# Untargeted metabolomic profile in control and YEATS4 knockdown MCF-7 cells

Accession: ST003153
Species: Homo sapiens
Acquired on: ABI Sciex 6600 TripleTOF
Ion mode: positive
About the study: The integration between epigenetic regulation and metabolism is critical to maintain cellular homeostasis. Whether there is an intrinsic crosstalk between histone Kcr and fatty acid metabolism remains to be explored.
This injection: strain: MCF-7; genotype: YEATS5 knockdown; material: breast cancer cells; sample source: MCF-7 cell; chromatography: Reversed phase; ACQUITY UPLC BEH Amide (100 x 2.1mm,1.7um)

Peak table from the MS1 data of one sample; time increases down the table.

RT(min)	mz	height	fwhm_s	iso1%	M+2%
3.96	325.059	3.0e3	5	-	-
3.96	506.110	2.9e3	3	-	-
3.96	294.077	2.9e3	7	-	-
3.96	401.048	2.7e3	5	-	-
3.96	270.069	2.1e3	7	-	-
3.96	412.137	1.9e3	3	-	-
3.97	257.978	2.4e3	4	-	-
3.97	316.058	1.8e3	7	-	-
3.97	314.161	1.8e3	4	-	-
3.98	286.047	7.5e3	7	-	-
3.98	286.985	6.0e3	4	-	-
3.98	180.986	3.8e3	4	-	-
3.98	214.963	3.2e3	4	-	-
3.98	395.130	3.2e3	4	-	-
3.98	102.936	2.3e3	4	-	-
3.98	302.023	1.4e3	4	-	-
3.99	240.995	4.3e3	6	-	-
3.99	192.095	3.7e3	2	-	-
3.99	414.970	2.8e3	4	-	-
3.99	391.299	1.4e3	6	-	-
4.00	338.983	3.3e3	4	-	-
4.00	241.997	1.5e3	3	-	-
4.01	252.180	4.4e3	11	-	-
4.01	145.080	1.5e3	3	-	-
4.02	238.101	2.4e3	4	-	-
4.02	538.178	2.2e3	13	38	-
4.02	276.060	2.1e3	4	-	-
4.03	104.110	7.3e3	8	-	-
4.03	374.154	4.2e3	5	-	-
4.03	252.599	3.9e3	7	-	-
4.05	222.105	1.2e4	4	13	-
4.05	260.064	1.2e4	4	11	-
4.05	361.178	1.1e4	4	19	-
4.05	320.131	8.3e3	4	32	-
4.05	416.278	7.7e3	3	36	-
4.05	342.184	7.6e3	3	-	-
4.05	345.201	7.2e3	4	28	15
4.05	504.191	6.4e3	5	26	-
4.05	432.256	6.4e3	4	23	-
4.05	293.166	5.7e3	4	42	-
4.05	301.655	4.8e3	3	-	-
4.05	385.679	4.6e3	4	-	-
4.05	175.125	4.2e3	6	-	-
4.05	377.690	3.7e3	3	44	-
4.05	318.149	3.7e3	4	31	-
4.05	244.611	3.3e3	4	-	-
4.05	305.149	3.0e3	4	-	-
4.05	454.227	3.0e3	3	43	-
4.05	228.099	2.9e3	5	-	-
4.05	585.328	2.8e3	4	46	23
4.05	514.249	2.6e3	4	35	-
4.05	462.217	2.6e3	3	65	-
4.05	283.141	2.6e3	4	-	-
4.05	770.354	2.5e3	3	-	-
4.05	359.199	2.5e3	4	-	-
4.05	286.179	2.3e3	4	-	-
4.05	623.288	2.1e3	4	42	-
4.05	487.198	2.1e3	4	49	-
4.05	394.683	2.0e3	4	-	-
4.05	383.152	2.0e3	7	33	20
4.05	488.210	2.0e3	5	38	-
4.05	543.203	1.7e3	4	47	-
4.05	470.707	1.6e3	4	-	-
4.05	451.229	1.6e3	3	-	-
4.05	471.713	1.6e3	3	-	-
4.05	220.116	1.5e3	12	-	-
4.05	312.642	1.5e3	3	-	-
4.05	110.075	1.4e3	9	-	-
4.05	321.642	1.4e3	4	-	-
4.06	214.100	1.3e4	7	18	17
4.06	304.175	1.2e4	4	-	-
4.06	174.044	8.3e3	4	-	-
4.06	605.171	7.1e3	4	-	-
4.06	453.159	4.2e3	4	-	-
4.06	410.071	4.2e3	3	19	-
4.06	186.083	4.1e3	6	-	-
4.06	302.664	3.7e3	3	-	-
4.06	138.060	3.3e3	4	-	-
4.06	473.224	3.2e3	4	-	-
4.06	343.161	3.1e3	4	19	-
4.06	377.157	3.1e3	4	-	-
4.06	130.102	2.9e3	10	-	-
4.06	426.046	2.9e3	4	23	-
4.06	527.193	2.8e3	3	-	-
4.06	237.115	2.6e3	4	-	-
4.06	229.095	2.5e3	5	-	-
4.06	348.066	2.1e3	7	-	-
4.06	195.105	1.9e3	7	-	-
4.06	530.228	1.9e3	4	-	-
4.06	227.618	1.8e3	4	-	-
4.06	479.207	1.6e3	3	61	-
4.06	168.071	1.6e3	4	-	-
4.07	382.081	4.6e3	4	-	-
4.07	337.122	3.1e3	6	35	-
4.07	423.178	1.7e3	4	-	-
4.07	338.158	1.6e3	7	-	-
4.07	176.071	1.4e3	6	-	-
4.08	399.128	8.2e3	6	18	-
4.08	297.166	1.8e3	3	-	-
4.08	417.138	1.8e3	5	28	-
4.11	236.083	1.8e3	7	-	-
4.11	274.986	1.4e3	9	-	-
4.12	139.102	2.2e3	6	-	-
4.13	81.047	1.3e3	13	-	-
4.14	219.142	3.7e3	5	-	-
4.14	369.127	2.7e3	8	-	-
4.16	136.066	5.9e3	7	-	-
4.16	275.120	2.6e3	4	-	-
4.16	245.068	2.3e3	7	-	-
4.16	246.103	1.9e3	4	-	-
4.16	70.067	1.6e3	12	-	-
4.17	223.116	1.1e4	3	22	-
4.17	229.163	3.8e3	4	-	-
4.17	362.037	2.8e3	8	12	-
4.17	144.106	1.6e3	4	-	-
4.18	204.041	6.2e3	8	-	-
4.18	240.995	5.5e3	9	-	-
4.18	214.963	3.6e3	8	-	-
4.18	286.043	3.2e3	4	-	-
4.18	338.982	2.8e3	8	-	-
4.18	180.984	2.3e3	8	-	-
4.18	414.971	2.1e3	8	17	-
4.18	317.115	1.8e3	4	-	-
4.18	495.257	1.5e3	4	-	-
4.22	207.213	8.3e3	3	15	-
4.22	270.213	6.0e3	3	-	-
4.22	514.249	2.9e3	4	-	-
4.22	402.670	2.5e3	4	-	-
4.22	488.213	2.2e3	5	-	-
4.22	487.196	2.0e3	3	57	-
4.22	479.209	2.0e3	4	36	-
4.22	804.342	1.7e3	4	-	-
4.22	699.274	1.3e3	7	-	-
4.23	319.166	1.3e4	4	-	-
4.23	323.138	1.0e4	5	16	-
4.23	361.178	8.7e3	4	21	-
4.23	399.127	7.6e3	8	24	-
4.23	416.277	7.2e3	3	-	-
4.23	285.177	7.0e3	3	30	-
4.23	345.202	6.3e3	4	-	-
4.23	504.190	5.1e3	6	25	-
4.23	301.657	4.8e3	3	-	-
4.23	385.680	4.6e3	3	-	-
4.23	103.798	4.5e3	8	-	-
4.23	293.167	4.5e3	3	40	-
4.23	60.082	4.2e3	8	-	-
4.23	462.215	3.8e3	3	46	-
4.23	377.691	3.6e3	3	53	-
4.23	337.124	3.5e3	4	-	-
4.23	623.287	3.4e3	3	-	-
4.23	417.280	3.3e3	3	38	-
4.23	585.327	3.2e3	3	47	-
4.23	359.200	3.1e3	3	20	-
4.23	770.352	2.5e3	3	53	-
4.23	244.611	2.3e3	4	-	-
4.23	466.239	2.1e3	5	-	-
4.23	195.104	2.0e3	7	-	-
4.23	271.142	1.9e3	6	-	-
4.23	601.302	1.8e3	4	-	-
4.23	515.251	1.8e3	3	-	-
4.23	346.201	1.7e3	5	-	-
4.23	394.688	1.7e3	3	-	-
4.23	552.210	1.6e3	7	30	-
4.23	657.274	1.6e3	5	-	-
4.23	530.226	1.5e3	4	-	-
4.23	341.148	1.4e3	4	-	-
4.23	402.678	1.4e3	7	-	-
4.24	214.100	1.2e4	9	24	-
4.24	235.605	1.2e4	3	24	-
4.24	432.255	7.2e3	3	25	-
4.24	320.130	7.1e3	4	31	-
4.24	342.182	5.6e3	4	17	-
4.24	454.225	3.0e3	3	-	-
4.24	318.149	2.7e3	7	40	-
4.24	305.149	2.6e3	4	-	-
4.24	287.138	1.7e3	3	-	-
4.25	558.223	6.7e3	3	27	-
4.25	279.617	1.7e3	3	-	-
4.25	375.156	1.4e3	4	-	-
4.26	389.175	7.6e3	4	25	-
4.26	184.102	7.4e3	3	9	-
4.26	216.063	4.4e3	3	-	-
4.26	373.197	3.8e3	4	-	-
4.26	257.158	3.7e3	3	-	-
4.26	497.244	3.6e3	3	-	-
4.26	411.156	2.6e3	3	-	-
4.26	542.245	2.3e3	4	-	-
4.26	487.146	2.3e3	3	-	-
4.26	90.057	2.1e3	3	-	-
4.26	592.212	2.0e3	3	-	-
4.26	299.105	1.9e3	3	-	-
4.26	646.247	1.9e3	3	-	-
4.27	217.115	1.9e3	37	-	-
4.28	148.118	4.2e3	9	-	-
4.29	557.123	1.4e3	6	-	-
4.30	252.062	9.2e3	18	18	-
4.30	157.022	7.7e3	31	-	-
4.30	286.039	4.8e3	18	-	-
4.30	315.184	4.3e3	4	-	-
4.30	83.000	4.1e3	30	-	-
4.30	383.149	3.0e3	9	40	17
4.30	252.597	2.9e3	5	-	-
4.30	284.592	2.5e3	4	-	-
4.30	486.046	2.3e3	4	-	-
4.30	270.060	1.4e3	4	-	-
4.32	312.072	4.9e3	20	28	-
4.32	362.037	2.7e3	18	-	-
4.32	274.986	2.3e3	17	-	-
4.32	236.082	2.1e3	5	-	-
4.32	249.053	1.7e3	3	-	-
4.32	239.113	1.5e3	6	-	-
4.32	481.134	1.4e3	5	-	-
4.33	264.064	8.4e3	18	24	-
4.33	338.980	3.2e3	4	-	-
4.33	433.113	2.5e3	6	22	-
4.33	287.102	2.5e3	3	-	-
4.33	99.981	2.4e3	20	-	-
4.33	245.069	1.9e3	6	-	-
4.33	282.024	1.7e3	6	-	-
4.33	233.097	1.4e3	5	-	-
4.34	85.030	1.4e4	3	-	-
4.34	316.119	1.3e4	3	-	-
4.34	240.129	1.2e4	3	-	-
4.34	217.485	7.8e3	3	-	-
4.34	144.106	6.3e3	3	-	-
4.34	300.141	5.2e3	3	-	-
4.34	205.093	4.1e3	13	-	-
4.34	410.057	3.1e3	18	-	-
4.34	202.052	3.0e3	19	-	-
4.34	329.055	2.7e3	17	-	-
4.34	184.088	1.8e3	4	-	-
4.34	111.007	1.6e3	21	-	-
4.34	474.114	1.6e3	3	-	-
4.34	398.124	1.6e3	3	-	-
4.35	353.097	7.7e3	5	28	-
4.35	253.562	7.2e3	5	-	-
4.35	341.094	5.1e3	5	-	-
4.35	452.192	2.3e3	3	-	-
4.35	536.187	2.2e3	15	46	-
4.35	143.059	2.2e3	20	-	-
4.35	379.137	1.8e3	3	-	-
4.36	229.040	1.1e4	5	-	-
4.36	270.019	8.0e3	5	-	-
4.36	506.119	7.0e3	3	38	27
4.36	524.075	5.8e3	3	-	-
4.36	303.134	4.7e3	3	-	-
4.36	435.041	4.4e3	3	-	-
4.36	330.032	3.9e3	5	-	-
4.36	540.106	3.5e3	3	-	-
4.36	234.056	3.3e3	3	-	-
4.36	488.160	3.0e3	5	-	-
4.36	206.023	2.8e3	5	-	-
4.36	401.106	2.3e3	7	-	-
4.36	106.051	2.2e3	3	-	-
4.36	179.033	1.9e3	5	-	-
4.36	201.166	1.8e3	5	-	-
4.36	490.141	1.8e3	3	-	-
4.36	842.185	1.7e3	3	-	-
4.36	192.005	1.5e3	3	-	-
4.36	194.029	1.4e3	4	-	-
4.37	232.057	1.0e4	5	-	-
4.37	346.008	9.9e3	5	-	-
4.37	102.058	7.6e3	3	-	-
4.37	148.047	4.2e3	4	-	-
4.37	347.064	3.5e3	6	-	-
4.37	303.995	3.4e3	5	-	-
4.37	244.584	3.4e3	6	-	-
4.37	468.167	2.1e3	3	-	-
4.37	254.040	1.9e3	4	23	-
4.37	451.069	1.7e3	5	-	-
4.37	404.627	1.7e3	3	-	-
4.37	428.013	1.4e3	6	-	-
4.38	417.083	4.9e3	6	24	-
4.38	260.063	1.5e3	3	-	-
4.39	244.088	4.1e3	3	-	-
4.39	141.044	3.0e3	17	-	-
4.39	125.029	2.8e3	21	-	-
4.41	282.131	2.8e3	7	24	-
4.43	240.996	1.1e4	18	-	-
4.43	87.102	3.8e3	12	-	-
4.43	189.130	3.6e3	4	11	-
4.43	180.985	3.5e3	12	-	-
4.43	135.125	1.7e3	12	-	-
4.43	249.053	1.4e3	8	-	-
4.44	71.954	1.4e4	14	-	-
4.44	414.971	5.8e3	11	14	-
4.44	338.981	4.9e3	11	-	-
4.44	122.084	2.8e3	5	-	-
4.44	398.992	2.1e3	16	-	-
4.44	331.075	1.7e3	2	-	-
4.44	323.003	1.7e3	16	-	-
4.44	298.002	1.5e3	19	-	-
4.45	124.028	1.4e4	21	-	-
4.45	146.086	4.0e3	3	-	-
4.45	246.143	3.3e3	3	-	-
4.45	486.047	2.3e3	11	21	-
4.45	198.983	2.2e3	12	-	-
4.45	260.967	2.1e3	17	-	-
4.45	242.994	1.6e3	13	-	-
4.46	214.962	6.6e3	12	-	-
4.46	412.188	4.1e3	3	19	-
4.48	139.054	3.6e3	4	-	-
4.48	162.081	1.6e3	5	-	-
4.48	268.114	1.4e3	14	-	-
4.49	159.002	7.1e3	11	-	-
4.49	180.083	4.7e3	3	-	-
4.49	138.070	4.1e3	3	-	-
4.49	260.170	2.6e3	7	-	-
4.50	330.030	1.4e3	5	-	-
4.52	215.146	9.1e3	4	-	-
4.53	136.066	5.2e3	12	-	-
4.53	172.949	1.5e3	11	-	-
4.54	547.310	2.7e3	4	-	-
4.54	155.087	1.7e3	5	-	-
4.56	141.070	5.8e3	3	-	-
4.56	123.059	5.7e3	4	-	-
4.56	536.293	3.3e3	5	-	-
4.56	183.049	2.7e3	3	-	-
4.56	279.104	2.5e3	3	-	-
4.57	321.971	4.1e3	4	-	-
4.57	451.964	3.1e3	4	-	-
4.57	245.981	2.4e3	4	-	-
4.57	310.978	1.8e3	5	-	-
4.57	286.187	1.6e3	5	-	-
4.58	205.003	1.2e4	4	8	5
4.59	523.068	1.4e4	3	13	20
4.59	396.040	1.2e4	3	-	-
4.59	582.570	1.2e4	3	53	14
4.59	1018.195	9.6e3	3	-	-
4.59	457.550	9.6e3	3	31	-
4.59	1143.216	9.0e3	3	-	-
4.59	789.077	8.6e3	3	29	32
4.59	645.083	8.5e3	3	-	-
4.59	253.042	8.1e3	3	-	-
4.59	395.541	7.8e3	3	-	-
4.59	664.056	6.9e3	3	37	27
4.59	520.060	6.7e3	3	-	-
4.59	914.097	6.6e3	3	33	-
4.59	770.101	6.0e3	3	71	-
4.59	273.017	5.8e3	4	-	-
4.59	332.531	5.7e3	3	-	-
4.59	707.592	5.3e3	3	-	-
4.59	1001.169	5.1e3	3	-	-
4.59	518.112	4.6e3	3	-	-
4.59	189.024	4.4e3	4	-	-
4.59	832.612	4.0e3	3	-	-
4.59	895.121	3.8e3	3	-	-
4.59	388.048	3.7e3	3	-	-
4.59	583.073	3.7e3	3	-	-
4.59	1023.151	3.6e3	3	40	30
4.59	1020.194	3.5e3	3	-	-
4.59	257.126	3.4e3	3	-	-
4.59	593.564	3.3e3	3	-	-
4.59	648.080	3.0e3	3	-	-
4.59	406.032	2.9e3	3	-	-
4.59	601.547	2.5e3	3	-	-
4.59	632.186	2.4e3	3	-	-
4.59	726.567	2.3e3	3	71	-
4.59	476.525	2.3e3	3	-	-
4.59	387.554	2.2e3	3	-	-
4.59	125.647	2.0e3	3	-	-
4.59	531.051	1.9e3	3	-	-
4.59	718.582	1.8e3	3	-	-
4.59	418.008	1.7e3	3	-	-
4.59	781.092	1.5e3	3	56	-
4.59	719.580	1.5e3	3	-	-
4.59	275.014	1.5e3	3	-	-
4.59	382.149	1.4e3	4	-	-
4.59	898.122	1.4e3	3	-	-
4.61	539.034	8.0e3	3	24	22
4.61	269.171	7.0e3	4	13	-
4.61	222.019	3.1e3	3	-	-
4.61	576.983	2.9e3	4	-	-
4.61	433.266	2.5e3	3	-	-
4.61	702.004	1.9e3	3	-	-
4.61	292.987	1.7e3	3	-	-
4.61	171.082	1.4e3	6	-	-
4.62	156.082	4.3e3	4	-	-
4.62	561.009	1.9e3	3	126	-
4.62	811.055	1.8e3	3	-	-
4.62	827.026	1.5e3	3	-	-
4.63	220.036	1.1e4	3	-	-
4.63	121.068	9.7e3	3	-	-
4.63	264.082	4.9e3	3	-	-
4.63	351.136	3.5e3	4	-	-
4.63	107.052	2.9e3	4	-	-
4.63	378.031	2.0e3	3	-	-
4.63	302.042	1.7e3	2	-	-
4.63	117.061	1.5e3	4	-	-
4.64	753.406	6.3e3	5	49	-
4.64	175.125	5.2e3	9	-	-
4.64	77.040	4.6e3	4	-	-
4.64	261.144	4.4e3	6	-	-
4.64	583.331	3.2e3	3	-	-
4.64	109.067	2.7e3	4	-	-
4.64	112.090	2.0e3	4	-	-
4.64	381.121	1.8e3	4	-	-
4.64	288.108	1.7e3	5	-	-
4.64	181.536	1.6e3	3	-	-
4.64	327.120	1.4e3	4	-	-
